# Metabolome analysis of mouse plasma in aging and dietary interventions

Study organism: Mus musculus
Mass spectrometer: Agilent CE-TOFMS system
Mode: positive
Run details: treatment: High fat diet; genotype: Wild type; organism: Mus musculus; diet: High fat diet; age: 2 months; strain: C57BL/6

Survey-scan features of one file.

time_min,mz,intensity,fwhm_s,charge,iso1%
24.74,267.228,2.4e3,5,-,-
24.75,65.808,1.2e4,4,-,-
24.75,355.287,5.0e3,3,-,-
24.76,67.399,2.4e3,7,-,-
24.77,116.986,4.9e3,9,-,-
24.77,385.298,2.3e3,16,-,-
24.78,67.021,3.2e3,4,-,-
24.78,165.015,2.4e3,9,-,-
24.79,67.271,2.7e3,3,-,-
24.79,487.358,2.6e3,5,-,-
24.80,66.296,6.8e3,7,-,-
24.80,182.032,3.0e3,22,-,-
24.83,66.024,8.8e3,9,-,-
24.83,153.031,7.2e3,5,-,-
24.83,93.052,3.4e3,21,-,-
24.84,116.996,5.7e3,12,-,-
24.86,385.290,2.4e3,16,-,-
24.89,66.992,3.0e3,7,-,-
24.89,297.245,2.6e3,9,-,-
24.92,429.319,2.3e3,65,-,-
24.93,162.990,4.4e3,14,-,-
24.93,101.009,2.6e3,30,-,-
24.94,182.038,2.6e3,5,-,-
24.95,487.358,3.0e3,13,-,-
24.99,65.977,9.0e3,5,-,-
24.99,93.050,4.3e3,13,-,-
25.02,183.216,2.4e3,23,-,-
25.05,267.228,2.4e3,9,-,-
25.07,67.294,2.7e3,4,-,-
25.12,68.020,3.7e3,6,-,-
25.13,66.865,3.4e3,7,-,-
25.14,165.008,2.8e3,37,-,-
25.16,67.266,2.7e3,5,-,-
25.18,97.171,6.0e3,21,-,-
25.18,68.075,2.6e3,6,-,-
25.19,93.053,3.7e3,11,-,-
25.20,66.502,5.1e3,5,-,-
25.20,64.872,2.3e3,10,-,-
25.22,413.330,3.1e3,5,-,-
25.22,67.214,2.9e3,7,-,-
